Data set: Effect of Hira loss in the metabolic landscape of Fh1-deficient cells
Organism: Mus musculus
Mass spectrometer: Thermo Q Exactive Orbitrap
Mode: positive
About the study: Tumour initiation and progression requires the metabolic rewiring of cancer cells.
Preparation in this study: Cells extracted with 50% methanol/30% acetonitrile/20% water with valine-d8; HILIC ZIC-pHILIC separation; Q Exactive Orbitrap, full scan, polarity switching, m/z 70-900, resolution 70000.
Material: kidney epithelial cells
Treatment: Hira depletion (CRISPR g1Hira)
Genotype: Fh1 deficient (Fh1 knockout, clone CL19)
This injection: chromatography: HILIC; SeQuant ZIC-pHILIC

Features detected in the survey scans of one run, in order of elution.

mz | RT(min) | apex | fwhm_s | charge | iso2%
317.916 | 16.77 | 4.2e5 | 7 | - | -
866.727 | 16.77 | 4.1e5 | 7 | - | -
678.783 | 16.77 | 4.0e5 | 6 | - | -
751.774 | 16.77 | 3.6e5 | 10 | - | -
504.850 | 16.77 | 3.6e5 | 8 | - | -
625.803 | 16.77 | 3.3e5 | 9 | - | -
697.321 | 16.77 | 3.1e5 | 9 | - | -
85.219 | 16.77 | 3.0e5 | 14 | - | -
398.885 | 16.79 | 2.0e6 | 13 | - | -
862.812 | 16.79 | 2.0e6 | 14 | - | -
769.810 | 16.79 | 2.0e6 | 11 | 1 | -
804.757 | 16.79 | 1.8e6 | 11 | - | -
826.738 | 16.79 | 1.5e6 | 11 | - | -
665.819 | 16.79 | 1.4e6 | 10 | - | -
764.737 | 16.79 | 1.3e6 | 11 | - | -
791.792 | 16.79 | 1.2e6 | 6 | - | -
789.820 | 16.79 | 1.1e6 | 9 | - | -
590.855 | 16.79 | 1.0e6 | 10 | - | -
581.837 | 16.79 | 9.9e5 | 11 | - | -
612.838 | 16.79 | 9.6e5 | 14 | - | -
707.811 | 16.79 | 9.1e5 | 10 | - | -
812.302 | 16.79 | 8.2e5 | 8 | 2 | -
663.847 | 16.79 | 6.5e5 | 13 | - | -
813.774 | 16.79 | 5.9e5 | 10 | - | -
541.820 | 16.79 | 5.9e5 | 10 | - | -
645.811 | 16.79 | 5.8e5 | 8 | - | -
729.792 | 16.79 | 5.7e5 | 11 | - | -
843.303 | 16.79 | 5.7e5 | 11 | 2 | -
854.294 | 16.79 | 5.6e5 | 8 | - | -
292.921 | 16.79 | 5.3e5 | 13 | - | -
848.719 | 16.79 | 5.1e5 | 6 | - | -
717.331 | 16.79 | 4.8e5 | 8 | - | -
740.782 | 16.79 | 4.5e5 | 9 | - | -
561.828 | 16.79 | 4.5e5 | 9 | - | -
866.758 | 16.79 | 4.5e5 | 11 | - | -
528.855 | 16.79 | 4.4e5 | 7 | - | -
70.315 | 16.79 | 4.2e5 | 9 | - | -
886.764 | 16.79 | 3.9e5 | 6 | - | -
79.647 | 16.79 | 3.9e5 | 9 | - | -
781.304 | 16.79 | 3.8e5 | 9 | - | -
633.349 | 16.79 | 3.3e5 | 6 | - | -
517.865 | 16.79 | 2.9e5 | 9 | - | -
74.228 | 16.79 | 2.8e5 | 15 | - | -
100.719 | 16.79 | 2.8e5 | 7 | - | -
685.828 | 16.81 | 1.9e6 | 13 | - | -
864.783 | 16.81 | 1.4e6 | 11 | - | -
209.972 | 16.81 | 1.3e6 | 20 | - | -
771.782 | 16.81 | 7.9e5 | 11 | - | -
404.886 | 16.81 | 7.7e5 | 14 | - | -
687.801 | 16.81 | 7.4e5 | 9 | - | -
274.925 | 16.81 | 6.3e5 | 11 | - | -
605.791 | 16.81 | 5.7e5 | 10 | - | -
539.847 | 16.81 | 4.9e5 | 15 | - | -
79.724 | 16.81 | 4.6e5 | 15 | - | -
793.765 | 16.81 | 4.4e5 | 8 | - | -
253.962 | 16.81 | 3.1e5 | 14 | - | -
896.284 | 16.81 | 2.9e5 | 8 | - | -
834.285 | 16.81 | 2.9e5 | 10 | - | -
95.217 | 16.81 | 2.7e5 | 10 | - | -
526.831 | 16.83 | 6.2e5 | 13 | - | -
550.869 | 16.83 | 5.9e5 | 15 | - | -
310.207 | 16.83 | 4.8e5 | 7 | - | -
442.875 | 16.83 | 4.5e5 | 10 | - | -
873.801 | 16.83 | 4.3e5 | 10 | - | -
656.833 | 16.83 | 3.9e5 | 13 | - | -
621.856 | 16.83 | 3.9e5 | 6 | - | -
550.837 | 16.83 | 3.8e5 | 10 | - | -
519.837 | 16.83 | 3.5e5 | 3 | - | -
897.756 | 16.83 | 3.2e5 | 6 | - | -
443.904 | 16.83 | 3.2e5 | 11 | - | -
352.984 | 16.83 | 3.2e5 | 14 | - | -
799.779 | 16.83 | 2.5e5 | 6 | - | -
549.868 | 16.85 | 9.8e5 | 16 | - | -
747.829 | 16.85 | 7.2e5 | 11 | - | -
850.789 | 16.85 | 5.7e5 | 5 | - | -
788.788 | 16.85 | 5.3e5 | 6 | - | -
779.832 | 16.85 | 3.9e5 | 5 | - | -
640.833 | 16.85 | 3.5e5 | 6 | - | -
872.769 | 16.85 | 3.3e5 | 6 | - | -
662.815 | 16.85 | 3.0e5 | 7 | - | -
316.920 | 16.85 | 2.6e5 | 9 | - | -
766.806 | 16.87 | 7.5e5 | 5 | - | -
777.798 | 16.87 | 6.9e5 | 5 | - | -
735.806 | 16.87 | 5.7e5 | 6 | - | -
693.814 | 16.87 | 4.8e5 | 6 | - | -
168.940 | 16.87 | 4.5e5 | 5 | - | -
128.965 | 16.87 | 4.2e5 | 10 | - | -
682.824 | 16.87 | 3.9e5 | 7 | - | -
704.806 | 16.87 | 3.3e5 | 6 | - | -
620.825 | 16.87 | 3.2e5 | 6 | - | -
830.781 | 16.87 | 3.1e5 | 6 | - | -
780.715 | 16.87 | 2.6e5 | 9 | - | -
838.768 | 16.88 | 9.5e5 | 6 | - | -
436.841 | 16.88 | 9.4e5 | 9 | - | -
674.748 | 16.88 | 8.7e5 | 7 | - | -
794.803 | 16.88 | 7.1e5 | 7 | - | -
808.798 | 16.88 | 6.3e5 | 6 | - | -
714.766 | 16.88 | 6.1e5 | 8 | - | -
820.730 | 16.88 | 3.5e5 | 6 | - | -
724.816 | 16.88 | 3.4e5 | 8 | - | -
